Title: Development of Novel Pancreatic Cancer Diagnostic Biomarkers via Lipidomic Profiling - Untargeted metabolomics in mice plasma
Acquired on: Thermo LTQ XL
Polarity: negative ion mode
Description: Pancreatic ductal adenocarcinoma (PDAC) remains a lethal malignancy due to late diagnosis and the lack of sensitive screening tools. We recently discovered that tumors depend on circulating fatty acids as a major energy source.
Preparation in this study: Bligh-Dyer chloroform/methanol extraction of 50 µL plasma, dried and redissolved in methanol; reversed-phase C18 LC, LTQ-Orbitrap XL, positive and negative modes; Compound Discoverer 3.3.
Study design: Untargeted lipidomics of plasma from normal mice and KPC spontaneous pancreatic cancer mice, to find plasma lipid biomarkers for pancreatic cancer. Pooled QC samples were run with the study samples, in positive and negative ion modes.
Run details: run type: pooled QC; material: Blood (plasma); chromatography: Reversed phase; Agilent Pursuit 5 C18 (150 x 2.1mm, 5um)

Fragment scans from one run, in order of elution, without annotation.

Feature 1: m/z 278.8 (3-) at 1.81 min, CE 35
> 144.1 8
> 146.8 4
> 162.9 4
> 207.2 7
> 210.9 100
> 219.0 7
> 220.9 11
> 222.0 10
> 234.4 10
> 235.2 4
> 245.2 8
> 258.9 6
> 260.8 7

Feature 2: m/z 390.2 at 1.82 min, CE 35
> 155.1 7
> 174.9 40
> 232.2 5
> 248.2 5
> 262.7 6
> 264.8 8
> 270.9 8
> 272.9 14
> 274.9 18
> 289.3 4
> 305.4 13
> 321.4 5
> 323.2 8
> 331.2 6
> 344.9 10
> 345.9 5
> 352.8 12
> 354.5 7
> 371.1 4
> 372.3 100
> 373.5 25

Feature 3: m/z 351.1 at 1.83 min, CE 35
> 215.0 4
> 221.3 8
> 225.1 4
> 232.2 7
> 236.0 44
> 237.1 6
> 259.4 6
> 267.0 28
> 271.4 11
> 275.2 31
> 278.2 16
> 279.1 9
> 282.9 32
> 289.2 18
> 290.8 4
> 293.2 49
> 294.1 22
> 295.1 6
> 305.1 20
> 310.0 4
> 315.2 35
> 333.2 100

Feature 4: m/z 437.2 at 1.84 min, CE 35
> 253.0 9
> 260.6 19
> 262.7 14
> 267.2 7
> 268.9 5
> 302.4 4
> 309.3 8
> 317.1 10
> 318.8 55
> 321.0 100
> 322.0 9
> 356.9 8
> 368.7 12
> 369.6 13
> 376.1 15
> 377.4 4
> 378.3 9
> 379.2 22
> 380.3 13
> 391.0 35
> 392.0 6
> 393.6 7
> 397.2 5
> 401.1 30
> 404.3 8
> 405.3 4
> 418.4 29
> 419.2 5
> 423.1 6

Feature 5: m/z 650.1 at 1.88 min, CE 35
> 570.3 100
> 571.3 37
> 614.2 22
> 615.2 6

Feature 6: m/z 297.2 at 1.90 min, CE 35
> 228.9 7
> 235.2 100
> 279.2 8

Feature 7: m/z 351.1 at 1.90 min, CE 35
> 124.0 5
> 148.2 7
> 164.8 7
> 174.8 13
> 182.6 4
> 221.2 33
> 222.9 5
> 225.1 11
> 231.0 16
> 233.1 5
> 234.8 10
> 236.1 65
> 249.5 7
> 258.3 6
> 263.2 4
> 264.9 8
> 266.8 12
> 271.3 18
> 275.1 45
> 277.0 5
> 278.2 16
> 279.1 4
> 283.0 78
> 287.5 9
> 290.6 9
> 291.6 15
> 293.2 100
> 294.1 36
> 306.2 14
> 313.3 10
> 333.0 86
> 334.4 13
> 338.0 11

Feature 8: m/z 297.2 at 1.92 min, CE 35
> 194.0 7
> 229.0 10
> 235.2 100
> 252.2 6
> 253.1 5
> 279.3 5

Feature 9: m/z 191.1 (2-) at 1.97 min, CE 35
> 92.5 14
> 110.9 55
> 111.9 21
> 116.9 12
> 117.7 20
> 130.9 10
> 131.8 30
> 132.7 17
> 133.3 7
> 134.0 8
> 146.0 7
> 147.1 42
> 147.9 7
> 149.1 17
> 155.0 18
> 158.9 61
> 160.8 49
> 162.7 5
> 164.0 17
> 172.9 48
> 176.1 19
> 177.1 35
> 191.0 100

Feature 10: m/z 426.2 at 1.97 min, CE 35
> 194.9 6
> 309.3 4
> 311.0 12
> 357.0 6
> 359.0 21
> 379.3 11
> 380.3 4
> 389.7 18
> 390.3 100
> 391.0 12

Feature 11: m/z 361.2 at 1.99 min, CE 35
> 221.2 18
> 235.4 5
> 236.2 31
> 245.1 8
> 251.1 7
> 275.3 10
> 278.9 4
> 293.0 100
> 294.1 8
> 303.1 11
> 304.3 4
> 324.1 8
> 325.1 19
> 342.3 6

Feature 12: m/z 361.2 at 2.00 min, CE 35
> 221.0 6
> 224.7 8
> 236.1 43
> 243.0 9
> 275.2 5
> 292.1 4
> 293.2 100
> 294.2 8
> 302.2 6
> 305.1 8
> 314.0 8
> 323.0 4
> 324.9 6
> 329.2 4
> 341.1 4
> 342.1 5
> 343.3 9

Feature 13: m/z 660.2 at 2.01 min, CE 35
> 570.3 100
> 571.3 6

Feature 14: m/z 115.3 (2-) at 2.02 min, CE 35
> 71.1 100

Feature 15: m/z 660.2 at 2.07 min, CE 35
> 570.3 100
> 571.3 5

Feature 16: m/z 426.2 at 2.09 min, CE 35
> 309.1 5
> 356.8 6
> 379.2 4
> 390.4 100

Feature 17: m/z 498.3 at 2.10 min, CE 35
> 208.9 25
> 266.9 100
> 325.3 14
> 351.1 24
> 355.2 29
> 361.6 66
> 370.6 15
> 372.2 11
> 373.5 11
> 379.1 16
> 380.2 19
> 382.7 75
> 396.3 15
> 409.5 15
> 411.6 12
> 413.1 27
> 414.8 53
> 415.7 12
> 426.9 16
> 429.2 39
> 430.7 75
> 431.6 17
> 432.4 60
> 433.7 26
> 434.3 55
> 439.7 45
> 441.2 34
> 442.1 11
> 451.1 63
> 453.2 27
> 460.1 13
> 462.0 30
> 463.5 16
> 466.8 18
> 477.7 18
> 480.5 11

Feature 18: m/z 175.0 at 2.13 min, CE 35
> 116.9 7
> 131.0 25
> 131.8 4
> 132.9 11
> 142.1 6
> 143.8 4
> 146.9 100
> 148.0 6
> 156.7 5

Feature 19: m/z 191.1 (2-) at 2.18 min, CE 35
> 62.0 26
> 111.0 64
> 122.9 16
> 130.0 63
> 132.9 94
> 143.9 10
> 145.8 55
> 146.9 100
> 148.8 12
> 150.0 16
> 158.9 92
> 162.3 19
> 170.8 87
> 172.8 20
> 174.9 8
> 191.3 74

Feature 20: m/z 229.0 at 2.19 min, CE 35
> 73.9 8
> 92.7 83
> 94.7 28
> 96.7 12
> 102.9 17
> 130.8 5
> 141.0 8
> 154.5 11
> 157.3 8
> 160.9 24
> 167.1 35
> 168.1 17
> 169.1 22
> 172.2 7
> 183.1 24
> 184.9 41
> 186.0 37
> 196.0 13
> 199.8 9
> 208.2 13
> 209.1 100
> 210.2 13
> 211.1 56
> 212.0 40
> 213.4 15
> 228.8 12

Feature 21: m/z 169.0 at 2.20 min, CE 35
> 62.0 20
> 83.1 8
> 92.7 30
> 94.8 5
> 97.0 10
> 110.8 23
> 125.0 63
> 126.9 100
> 134.7 27
> 141.0 7

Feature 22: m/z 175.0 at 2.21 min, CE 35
> 116.8 12
> 130.8 50
> 131.9 6
> 133.0 15
> 146.8 100
> 156.9 6
> 174.9 7

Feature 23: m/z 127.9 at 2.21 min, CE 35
> 82.7 28
> 85.0 100
> 96.2 71
> 97.0 47

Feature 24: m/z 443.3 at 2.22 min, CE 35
> 188.1 4
> 210.8 7
> 226.9 4
> 269.0 29
> 275.1 5
> 299.1 6
> 306.9 18
> 317.2 5
> 322.3 5
> 324.9 24
> 326.8 83
> 333.5 6
> 344.0 10
> 358.9 5
> 369.0 6
> 375.0 51
> 376.0 4
> 382.2 11
> 384.7 9
> 388.8 5
> 397.3 38
> 399.5 6
> 405.5 14
> 406.3 10
> 407.4 100
> 424.5 7
> 425.2 5

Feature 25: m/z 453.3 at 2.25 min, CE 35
> 180.8 5
> 255.0 5
> 316.9 8
> 326.8 15
> 335.0 12
> 337.9 5
> 363.2 4
> 385.2 21
> 395.0 8
> 406.2 11
> 407.3 100
> 414.9 6

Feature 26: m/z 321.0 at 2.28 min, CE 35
> 97.1 5
> 120.9 33
> 134.9 10
> 136.8 6
> 138.2 8
> 167.5 6
> 173.1 9
> 179.9 8
> 184.9 9
> 194.8 10
> 201.0 14
> 204.9 35
> 224.0 7
> 241.1 82
> 242.1 23
> 249.1 5
> 250.3 5
> 252.3 11
> 253.1 30
> 260.8 29
> 262.8 100
> 264.3 4
> 273.2 10
> 275.0 4
> 282.3 12
> 285.3 10
> 290.0 8
> 293.3 11
> 301.5 10
> 302.2 7
> 303.0 16
> 304.1 14

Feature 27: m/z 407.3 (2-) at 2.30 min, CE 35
> 195.2 5
> 248.1 5
> 249.4 8
> 270.9 27
> 273.2 8
> 278.8 13
> 280.9 51
> 289.4 13
> 290.5 9
> 297.3 7
> 323.3 8
> 338.8 100
> 339.6 7
> 343.3 78
> 344.2 4
> 345.2 34
> 346.4 14
> 347.5 15
> 348.3 12
> 349.3 12
> 350.5 9
> 353.4 16
> 360.7 18
> 361.5 12
> 362.5 12
> 363.8 6
> 364.4 6
> 365.4 5
> 369.1 6
> 371.0 8
> 371.6 10
> 372.3 5
> 388.9 5
> 390.5 6

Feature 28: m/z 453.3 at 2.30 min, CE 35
> 173.0 7
> 209.9 4
> 266.8 7
> 316.2 7
> 317.0 9
> 326.8 28
> 335.1 6
> 335.9 6
> 336.8 6
> 374.9 5
> 383.0 6
> 384.9 64
> 395.1 12
> 407.4 100
> 435.3 10
> 439.1 8

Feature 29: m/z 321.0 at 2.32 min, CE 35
> 121.0 8
> 122.1 6
> 195.1 16
> 204.9 21
> 225.3 7
> 241.1 100
> 242.2 15
> 251.0 5
> 252.1 8
> 253.2 20
> 260.9 20
> 262.9 50
> 274.9 21
> 277.1 10
> 284.4 10
> 292.4 4
> 293.6 17
> 303.1 7

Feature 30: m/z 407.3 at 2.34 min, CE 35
> 171.5 8
> 183.1 7
> 193.3 8
> 228.7 10
> 245.0 6
> 270.9 100
> 277.2 10
> 280.4 14
> 281.0 49
> 286.1 7
> 289.3 57
> 290.9 29
> 292.0 14
> 310.9 57
> 319.1 14
> 323.5 11
> 336.9 6
> 338.7 48
> 339.4 93
> 341.1 7
> 342.6 9
> 343.5 35
> 345.5 38
> 346.5 14
> 347.4 10
> 349.1 78
> 350.3 26
> 353.3 24
> 359.4 10
> 361.0 83
> 362.4 16
> 363.1 20
> 368.9 8
> 371.5 38
> 375.1 8
> 388.8 15

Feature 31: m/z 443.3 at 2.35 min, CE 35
> 157.0 10
> 221.3 4
> 239.0 7
> 266.8 10
> 268.8 6
> 290.7 8
> 306.3 10
> 307.4 8
> 310.8 8
> 316.9 9
> 324.7 28
> 327.0 30
> 331.2 8
> 333.2 5
> 339.0 6
> 345.3 8
> 374.7 33
> 375.3 13
> 383.0 6
> 384.2 7
> 385.1 8
> 389.3 8
> 397.0 43
> 399.3 9
> 404.9 5
> 407.2 100
> 410.8 4
> 422.5 4

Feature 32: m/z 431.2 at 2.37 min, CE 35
> 124.0 8
> 188.8 5
> 194.9 13
> 197.3 7
> 245.2 6
> 246.9 8
> 253.0 5
> 255.3 6
> 269.2 7
> 279.0 8
> 283.2 5
> 293.7 9
> 294.9 13
> 303.0 5
> 305.0 24
> 315.0 14
> 334.9 17
> 343.2 5
> 354.0 11
> 355.3 21
> 356.3 11
> 362.9 79
> 364.1 27
> 370.4 19
> 371.3 13
> 372.9 57
> 376.9 8
> 383.8 6
> 385.1 100
> 385.9 12
> 391.9 10
> 395.2 24
> 399.2 5
> 403.4 11
> 411.3 8
> 412.2 13

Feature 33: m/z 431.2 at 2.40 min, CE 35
> 235.5 6
> 237.8 5
> 262.9 6
> 266.9 15
> 294.9 21
> 296.0 7
> 305.0 23
> 310.9 5
> 312.9 18
> 315.0 5
> 329.5 7
> 335.2 10
> 339.3 8
> 346.9 6
> 355.3 14
> 362.4 29
> 363.2 28
> 366.7 8
> 371.2 14
> 372.2 4
> 373.2 48
> 384.7 28
> 385.4 100
> 386.3 26
> 393.0 11
> 395.5 13
> 397.8 9
> 398.4 7
> 401.4 9
> 403.5 17
> 408.1 11
> 410.9 21

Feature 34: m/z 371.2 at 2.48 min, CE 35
> 125.1 7
> 129.1 10
> 144.9 9
> 156.0 8
> 157.8 8
> 166.8 26
> 235.1 43
> 245.0 17
> 249.9 28
> 253.2 7
> 255.1 26
> 266.0 11
> 269.1 18
> 272.3 20
> 285.5 15
> 286.9 32
> 298.4 20
> 300.1 28
> 301.8 22
> 303.0 100
> 303.8 11
> 311.5 76
> 312.3 32
> 313.3 38
> 324.9 81
> 327.4 16
> 331.4 18
> 333.0 10
> 334.1 25
> 335.4 35
> 339.4 7
> 343.0 15
> 352.5 12
> 353.5 23
> 354.3 20
> 357.4 7

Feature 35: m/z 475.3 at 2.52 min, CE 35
> 407.4 100
> 408.4 21
> 429.3 21
> 430.4 6

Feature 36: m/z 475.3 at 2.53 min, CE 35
> 407.3 100
> 408.5 17
> 429.4 24

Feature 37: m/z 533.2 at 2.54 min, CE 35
> 465.4 100
> 466.5 10

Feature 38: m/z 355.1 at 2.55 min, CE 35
> 218.9 7
> 275.8 11
> 277.9 7
> 286.9 26
> 293.4 5
> 294.9 5
> 297.1 100
> 298.1 4
> 312.0 5
> 319.3 4

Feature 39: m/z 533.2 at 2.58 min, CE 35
> 465.3 100
> 466.2 15

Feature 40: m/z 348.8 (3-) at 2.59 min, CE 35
> 212.9 4
> 214.1 9
> 222.8 5
> 265.0 7
> 269.2 18
> 280.8 100
> 290.0 4
> 291.0 7
> 301.3 9
> 310.8 7
> 313.4 4
> 338.8 6
